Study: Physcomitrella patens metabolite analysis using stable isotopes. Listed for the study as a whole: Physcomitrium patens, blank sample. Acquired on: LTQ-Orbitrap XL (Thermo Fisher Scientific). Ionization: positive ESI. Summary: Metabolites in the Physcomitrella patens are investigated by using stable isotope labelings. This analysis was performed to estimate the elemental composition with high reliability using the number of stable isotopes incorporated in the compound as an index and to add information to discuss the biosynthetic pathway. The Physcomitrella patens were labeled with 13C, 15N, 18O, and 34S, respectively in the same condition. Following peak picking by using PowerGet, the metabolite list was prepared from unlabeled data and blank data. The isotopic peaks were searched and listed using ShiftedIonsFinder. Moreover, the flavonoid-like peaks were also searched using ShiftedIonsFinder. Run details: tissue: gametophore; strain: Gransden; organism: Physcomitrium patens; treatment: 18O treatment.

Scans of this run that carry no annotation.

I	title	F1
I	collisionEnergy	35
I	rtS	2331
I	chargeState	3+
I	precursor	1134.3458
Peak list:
797.1537;1000
1080.4202;504
988.1238;477
1023.4839;475
1240.2864;428
1537.4762;388
931.7871;373
825.6827;344
753.7685;343
1353.2848;318
1650.2451;309
1807.3728;296
1806.4260;281
1172.4406;259

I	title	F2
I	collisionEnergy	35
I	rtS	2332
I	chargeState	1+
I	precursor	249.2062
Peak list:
172.9818;1000
114.9861;352
231.2390;115
101.0590;93
175.0148;66
119.1350;53

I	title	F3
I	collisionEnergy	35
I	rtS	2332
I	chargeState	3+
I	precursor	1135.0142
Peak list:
797.2406;1000
988.4440;809
1024.4353;773
797.9968;710
753.8740;663
825.7589;652
1080.4457;544
826.6005;511
1807.7496;501
1650.6447;493
989.2008;481
1116.6892;454
931.8636;438
875.4174;427

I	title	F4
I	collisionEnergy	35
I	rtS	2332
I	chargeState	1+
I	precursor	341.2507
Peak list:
323.2165;1000
247.2428;54
135.0986;30

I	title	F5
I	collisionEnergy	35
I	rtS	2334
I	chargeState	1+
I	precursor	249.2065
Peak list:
173.1041;1000
231.0582;231
119.1029;130
117.1389;127
175.2198;84
113.1483;62
191.1415;48
208.1487;47

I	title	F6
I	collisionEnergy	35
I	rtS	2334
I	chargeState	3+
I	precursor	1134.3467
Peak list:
797.0648;1000
825.6711;927
1023.7390;656
1080.3168;608
753.5980;555
1240.1736;461
1650.4459;411
875.2446;408
1750.0016;385
1424.4739;384
988.2063;383
1537.3036;370
1116.2485;362
931.7587;341

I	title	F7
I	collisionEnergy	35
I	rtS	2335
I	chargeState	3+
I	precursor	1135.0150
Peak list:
797.2920;1000
1024.1848;615
825.7545;482
798.0310;421
754.2277;400
1081.1669;383
1749.8602;382
1650.6871;365
826.5482;353
1806.8885;309
989.0059;309
1080.2850;300
1750.7643;268
875.5098;262

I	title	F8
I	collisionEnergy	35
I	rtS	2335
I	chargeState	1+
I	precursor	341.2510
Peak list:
323.2373;1000
247.2932;44
135.1489;33

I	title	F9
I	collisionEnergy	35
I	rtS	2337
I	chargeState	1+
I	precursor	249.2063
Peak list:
173.0970;1000
115.1466;301
231.0792;167
116.9614;136
175.0196;99
101.0315;94
193.0967;39
113.1529;33

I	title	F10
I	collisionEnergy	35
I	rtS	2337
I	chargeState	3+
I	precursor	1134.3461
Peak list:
796.9512;1000
1023.7271;980
753.4447;646
988.1694;594
1353.4558;531
1806.4011;518
1749.4875;461
931.5739;458
1424.4285;439
797.5624;421
825.4590;410
1807.5519;385
1650.4606;372
1056.4548;348

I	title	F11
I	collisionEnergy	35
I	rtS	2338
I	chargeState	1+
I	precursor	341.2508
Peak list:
323.2224;1000
247.1835;48

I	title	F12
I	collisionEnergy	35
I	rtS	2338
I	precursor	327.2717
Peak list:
309.1794;1000
250.9666;458
249.2721;86
174.9961;71
213.2308;55
227.2566;50
281.2691;42
129.0956;37
291.3307;35

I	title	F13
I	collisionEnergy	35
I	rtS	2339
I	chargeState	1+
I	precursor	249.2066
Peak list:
173.1480;1000
115.0107;371
231.1734;128
117.1079;110
175.1360;101
207.2020;55
101.0512;41
208.1204;36

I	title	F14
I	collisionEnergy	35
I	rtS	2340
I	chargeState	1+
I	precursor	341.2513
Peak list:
323.2299;1000
247.2816;46

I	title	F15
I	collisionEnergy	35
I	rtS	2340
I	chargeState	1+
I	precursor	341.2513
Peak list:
325.1785;1000
307.2464;40

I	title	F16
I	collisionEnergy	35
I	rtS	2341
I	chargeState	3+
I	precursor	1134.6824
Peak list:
797.2522;1000
825.6587;555
988.3967;534
753.8083;473
1080.4990;469
1023.8640;397
1749.5238;296
1424.5157;290
1807.3274;270
1353.2738;256
1650.5232;255
931.7545;246
1750.5706;240
1651.5463;227

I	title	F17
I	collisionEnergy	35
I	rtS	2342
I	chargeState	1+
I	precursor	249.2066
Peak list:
172.9874;1000
115.0225;337
231.0463;161
117.0259;145
174.9405;83
101.1076;36
132.9431;31

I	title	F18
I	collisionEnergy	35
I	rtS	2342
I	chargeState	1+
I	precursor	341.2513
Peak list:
323.1816;1000
247.2622;37
135.1070;31
121.1393;31

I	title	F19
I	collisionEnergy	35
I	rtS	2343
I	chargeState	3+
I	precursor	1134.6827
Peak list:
797.2970;1000
988.4934;652
825.8311;569
1024.2533;551
1749.5129;467
1424.4935;373
931.9048;288
1240.2312;286
1172.6544;263
1807.5985;260
1651.5503;253
1650.4816;247
1081.1498;220
1353.1803;209

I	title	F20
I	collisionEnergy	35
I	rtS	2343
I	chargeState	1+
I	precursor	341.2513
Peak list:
325.1220;1000
307.1638;50

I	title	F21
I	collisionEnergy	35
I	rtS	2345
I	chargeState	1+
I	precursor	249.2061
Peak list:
173.1281;1000
114.9828;289
117.0865;101
231.0167;100
175.0008;85
101.0803;44

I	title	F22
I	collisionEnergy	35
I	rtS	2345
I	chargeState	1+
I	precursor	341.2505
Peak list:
323.2025;1000
247.2827;57
305.1699;38

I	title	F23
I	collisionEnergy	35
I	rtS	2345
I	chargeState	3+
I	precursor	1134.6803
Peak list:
797.1688;1000
825.7234;816
1023.9570;592
988.9250;502
1116.0028;455
753.7968;445
798.0764;418
1650.6266;412
1750.0175;381
1080.3494;348
932.0554;322
1081.1183;316
826.5486;311
1424.4778;305

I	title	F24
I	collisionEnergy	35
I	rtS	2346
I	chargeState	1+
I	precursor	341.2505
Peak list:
325.1834;1000
307.1974;49

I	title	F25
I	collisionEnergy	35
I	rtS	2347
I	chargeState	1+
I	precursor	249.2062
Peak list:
172.9725;1000
115.1006;253
231.1178;106
117.0734;98
174.9801;75
119.1470;66
100.9768;54

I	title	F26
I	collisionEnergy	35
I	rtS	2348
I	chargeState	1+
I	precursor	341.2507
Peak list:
323.1997;1000
247.2032;44
135.0367;42

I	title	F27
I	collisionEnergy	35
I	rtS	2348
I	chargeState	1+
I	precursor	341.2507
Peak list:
325.1875;1000
307.2532;47

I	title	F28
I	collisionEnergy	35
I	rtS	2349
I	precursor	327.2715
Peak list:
309.3145;1000
250.9294;304
249.1666;78
213.1988;72
227.1278;64
281.0450;59
143.1315;52
175.0265;50
129.1597;41
291.2804;38
111.0558;35
155.1667;34
199.0315;33

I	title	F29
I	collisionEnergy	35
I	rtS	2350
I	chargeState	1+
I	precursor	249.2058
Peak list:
173.1246;1000
115.1319;225
231.2316;151
119.0809;137
175.0645;91
101.0657;46
95.1123;31

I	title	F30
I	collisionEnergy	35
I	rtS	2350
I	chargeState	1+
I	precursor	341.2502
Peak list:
323.2241;1000
305.3292;36
135.1024;35

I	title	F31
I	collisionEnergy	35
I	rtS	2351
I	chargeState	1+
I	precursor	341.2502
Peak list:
325.2007;1000
307.3214;40

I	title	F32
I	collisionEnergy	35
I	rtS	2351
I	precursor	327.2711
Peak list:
309.1765;1000
250.9538;188
213.1636;48
227.1527;44
235.1896;39
291.2035;33
281.2279;32

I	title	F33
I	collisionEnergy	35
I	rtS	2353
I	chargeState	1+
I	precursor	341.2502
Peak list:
323.2271;1000
247.2824;41
135.0937;36

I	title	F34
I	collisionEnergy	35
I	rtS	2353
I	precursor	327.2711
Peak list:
309.1955;1000
250.9849;149
235.1950;55
227.2196;46
213.2041;42
291.1677;34

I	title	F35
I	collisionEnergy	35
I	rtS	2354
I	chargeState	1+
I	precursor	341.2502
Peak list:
325.1873;1000
307.2324;39

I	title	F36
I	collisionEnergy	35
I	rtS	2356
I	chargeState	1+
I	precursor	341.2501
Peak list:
323.1937;1000
135.1304;40
305.2882;31

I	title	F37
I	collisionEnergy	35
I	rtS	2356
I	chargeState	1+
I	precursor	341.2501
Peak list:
325.1184;1000
307.1804;45

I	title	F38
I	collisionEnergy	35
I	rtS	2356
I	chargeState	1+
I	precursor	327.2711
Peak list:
309.1484;1000
250.8636;91
249.2137;69
227.2586;49
291.3096;40
129.1206;38
281.2204;33

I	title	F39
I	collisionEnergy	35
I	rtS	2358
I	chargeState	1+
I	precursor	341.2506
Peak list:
323.2416;1000
247.2910;55
305.2968;39
121.0844;32

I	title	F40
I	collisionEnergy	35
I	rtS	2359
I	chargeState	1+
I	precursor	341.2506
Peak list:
325.1614;1000
307.1812;41

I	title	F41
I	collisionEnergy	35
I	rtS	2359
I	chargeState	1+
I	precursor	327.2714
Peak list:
309.1483;1000
249.1187;82
250.9485;80
213.1685;59
227.2333;50
291.2113;38
129.0644;30

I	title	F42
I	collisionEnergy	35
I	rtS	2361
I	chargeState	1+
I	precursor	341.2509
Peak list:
323.2599;1000
305.2897;35

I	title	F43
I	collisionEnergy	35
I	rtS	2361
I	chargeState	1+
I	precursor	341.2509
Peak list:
325.2247;1000
324.3057;77
307.1454;48

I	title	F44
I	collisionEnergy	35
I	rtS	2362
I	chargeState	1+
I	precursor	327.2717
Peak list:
309.3112;1000
249.2008;94
213.1545;84
251.1588;62
227.1401;49
143.0707;41
128.9770;36
291.2938;34

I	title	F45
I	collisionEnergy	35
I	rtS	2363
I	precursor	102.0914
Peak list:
91.0453;1000
71.0636;695
91.9971;125

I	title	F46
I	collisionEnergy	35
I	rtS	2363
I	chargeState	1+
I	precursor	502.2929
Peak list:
361.2511;1000
484.1082;54

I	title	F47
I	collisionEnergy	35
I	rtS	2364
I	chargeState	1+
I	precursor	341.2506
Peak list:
323.2546;1000
247.2385;58
135.1611;31

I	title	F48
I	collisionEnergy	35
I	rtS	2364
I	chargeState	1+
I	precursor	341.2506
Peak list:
325.1894;1000
307.2704;39

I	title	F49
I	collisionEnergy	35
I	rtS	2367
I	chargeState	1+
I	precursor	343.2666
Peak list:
325.1502;1000
307.2892;40

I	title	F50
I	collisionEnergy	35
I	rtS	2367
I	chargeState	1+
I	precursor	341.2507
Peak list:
323.2355;1000
247.2401;39
305.2550;35

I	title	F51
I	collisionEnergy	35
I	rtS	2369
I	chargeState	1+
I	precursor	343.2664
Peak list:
325.1914;1000
307.2797;39

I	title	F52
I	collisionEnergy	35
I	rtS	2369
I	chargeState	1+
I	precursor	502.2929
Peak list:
361.3177;1000
484.1459;76

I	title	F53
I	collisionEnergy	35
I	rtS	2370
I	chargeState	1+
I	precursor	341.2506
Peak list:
323.2211;1000
247.2539;50

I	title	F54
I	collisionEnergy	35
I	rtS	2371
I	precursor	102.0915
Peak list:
96.9761;1000
70.0952;149
73.0570;99

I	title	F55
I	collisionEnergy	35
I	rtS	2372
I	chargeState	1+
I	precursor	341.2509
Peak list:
323.2411;1000
247.2367;35
135.1541;33

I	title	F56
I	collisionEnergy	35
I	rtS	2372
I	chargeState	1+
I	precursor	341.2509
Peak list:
325.1465;1000
307.1980;37

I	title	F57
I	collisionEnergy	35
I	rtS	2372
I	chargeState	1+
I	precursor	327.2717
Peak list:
309.1861;1000
213.1149;59
227.2328;55
291.1387;45
129.1513;34
250.9791;32
143.1109;32

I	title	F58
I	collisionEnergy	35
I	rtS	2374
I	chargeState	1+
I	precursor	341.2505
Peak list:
323.2107;1000
247.3132;47
121.1575;32

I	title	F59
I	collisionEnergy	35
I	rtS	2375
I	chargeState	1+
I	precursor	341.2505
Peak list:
325.2045;1000
307.2397;42

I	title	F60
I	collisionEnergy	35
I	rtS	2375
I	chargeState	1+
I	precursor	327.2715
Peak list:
309.2566;1000
249.2396;81
213.0318;59
251.1027;44
227.1409;42
129.1633;35
291.2736;31

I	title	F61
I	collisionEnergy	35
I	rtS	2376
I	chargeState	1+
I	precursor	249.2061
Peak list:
172.9746;1000
115.1475;200
231.1535;163
117.1290;68
175.0669;63
203.1653;48
208.1001;46
221.2260;37
101.0137;37
123.1445;36
207.2429;35
193.1831;32

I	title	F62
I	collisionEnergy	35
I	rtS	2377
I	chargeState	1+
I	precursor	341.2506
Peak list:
323.2225;1000
247.1953;44

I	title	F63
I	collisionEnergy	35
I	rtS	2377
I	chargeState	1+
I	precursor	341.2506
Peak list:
325.2985;1000
307.3207;44

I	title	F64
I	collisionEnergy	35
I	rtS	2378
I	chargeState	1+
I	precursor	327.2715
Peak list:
309.1760;1000
249.3072;100
227.0119;64
213.1689;57
250.9391;52
291.3166;49
129.1072;43
281.3312;32

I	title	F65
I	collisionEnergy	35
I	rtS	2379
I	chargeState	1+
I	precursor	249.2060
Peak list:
172.9498;1000
115.0713;228
231.2085;128
117.0982;104
175.1169;74
100.8989;58
207.9877;34

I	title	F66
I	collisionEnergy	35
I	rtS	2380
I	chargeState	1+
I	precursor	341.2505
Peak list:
323.2664;1000
247.3035;41

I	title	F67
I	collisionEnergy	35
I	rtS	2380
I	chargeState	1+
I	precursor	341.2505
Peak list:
325.1761;1000
307.1992;32

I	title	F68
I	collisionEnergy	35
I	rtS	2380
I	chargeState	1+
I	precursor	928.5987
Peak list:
587.9310;1000
587.2498;988
896.5179;979
777.8466;631
789.3091;460
297.3091;405
569.7318;350
339.1957;312
495.5334;303
435.0502;284
611.7619;266
783.3255;255
764.6202;239
448.8159;237

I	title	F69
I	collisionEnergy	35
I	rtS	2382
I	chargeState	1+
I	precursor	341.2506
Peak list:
323.2127;1000
135.1581;38

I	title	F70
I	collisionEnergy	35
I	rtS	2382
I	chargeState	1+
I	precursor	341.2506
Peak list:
325.2484;1000
324.3056;67
307.2076;40

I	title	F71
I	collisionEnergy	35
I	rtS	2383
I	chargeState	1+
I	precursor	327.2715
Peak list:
309.1384;1000
213.0867;84
249.2607;82
281.2280;42
226.9657;40
129.1428;40
310.2651;33
143.0979;30

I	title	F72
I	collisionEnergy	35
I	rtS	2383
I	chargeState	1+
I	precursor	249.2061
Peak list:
173.1207;1000
115.1279;424
230.9895;172
175.0189;135
117.1046;121
100.9958;97
193.1636;53
136.9786;41
123.1287;38
81.0498;31
213.2066;31

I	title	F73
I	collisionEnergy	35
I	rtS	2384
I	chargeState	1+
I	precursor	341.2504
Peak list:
323.2356;1000
247.2300;48
135.1737;33

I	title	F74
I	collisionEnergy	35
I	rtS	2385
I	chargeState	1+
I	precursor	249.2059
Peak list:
173.1228;1000
115.1492;290
231.1069;193
117.1600;192
175.0893;76
208.1182;54
101.0086;53
207.1469;38
203.1260;37
226.2175;31

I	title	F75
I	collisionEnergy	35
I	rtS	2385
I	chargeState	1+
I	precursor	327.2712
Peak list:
309.1516;1000
249.2773;72
213.1528;61
227.1614;52
281.1352;36
291.3221;31

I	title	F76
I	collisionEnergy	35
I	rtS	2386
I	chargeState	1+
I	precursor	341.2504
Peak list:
325.2682;1000
307.2745;46

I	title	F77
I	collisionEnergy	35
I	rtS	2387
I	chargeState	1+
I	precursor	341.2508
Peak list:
323.2816;1000
135.1731;33

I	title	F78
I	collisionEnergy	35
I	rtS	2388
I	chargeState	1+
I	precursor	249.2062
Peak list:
173.0159;1000
114.9356;324
231.1602;184
117.1446;174
175.0976;94
101.1040;36

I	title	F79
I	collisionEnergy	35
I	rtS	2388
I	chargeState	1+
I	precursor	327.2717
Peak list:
309.2063;1000
249.1905;78
213.0161;64
227.1751;53
291.2592;39
129.0232;32
281.2156;32

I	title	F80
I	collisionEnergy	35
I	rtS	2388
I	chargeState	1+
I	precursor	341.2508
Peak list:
325.2209;1000
307.1746;53

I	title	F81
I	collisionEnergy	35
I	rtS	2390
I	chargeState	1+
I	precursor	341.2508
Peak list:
323.1874;1000

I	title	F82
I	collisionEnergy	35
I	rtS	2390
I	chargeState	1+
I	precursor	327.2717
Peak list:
309.1709;1000
249.2094;111
213.0535;57
227.1202;53
291.2707;35

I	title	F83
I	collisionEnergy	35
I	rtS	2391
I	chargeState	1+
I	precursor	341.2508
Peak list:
325.2286;1000
307.1595;37

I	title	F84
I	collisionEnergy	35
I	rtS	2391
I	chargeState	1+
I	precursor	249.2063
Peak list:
173.1528;1000
114.9016;425
117.0973;160
231.0651;151
174.9842;79
101.1297;62
207.1255;38
123.1427;38
132.9402;35
191.1247;34

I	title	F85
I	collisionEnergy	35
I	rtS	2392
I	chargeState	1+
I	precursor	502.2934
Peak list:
484.1320;1000
361.3417;556
441.2746;124
287.3260;81

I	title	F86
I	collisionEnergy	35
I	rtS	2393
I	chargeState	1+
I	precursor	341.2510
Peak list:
323.2307;1000

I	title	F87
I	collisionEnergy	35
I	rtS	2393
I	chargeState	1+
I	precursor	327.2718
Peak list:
309.1634;1000
213.1165;62
249.2786;57
227.1472;34

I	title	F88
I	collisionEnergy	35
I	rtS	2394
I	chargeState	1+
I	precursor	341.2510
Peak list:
325.2155;1000
307.2386;51

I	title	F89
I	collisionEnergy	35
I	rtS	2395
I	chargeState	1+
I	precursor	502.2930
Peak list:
484.1289;1000
361.2499;586
441.1002;127
485.2872;124
483.4655;102
281.0651;101
362.3800;91
287.1858;87

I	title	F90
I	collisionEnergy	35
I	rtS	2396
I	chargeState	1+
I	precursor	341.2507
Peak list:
323.1988;1000
247.3018;47

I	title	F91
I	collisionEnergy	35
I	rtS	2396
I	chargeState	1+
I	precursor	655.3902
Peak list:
636.8207;1000
637.6202;668
475.2532;489
508.0624;274
543.4745;251
601.7393;247
566.9662;213
593.7029;209
331.2145;190
305.2668;159
584.5110;157
645.6623;156
533.3223;150
617.9868;147
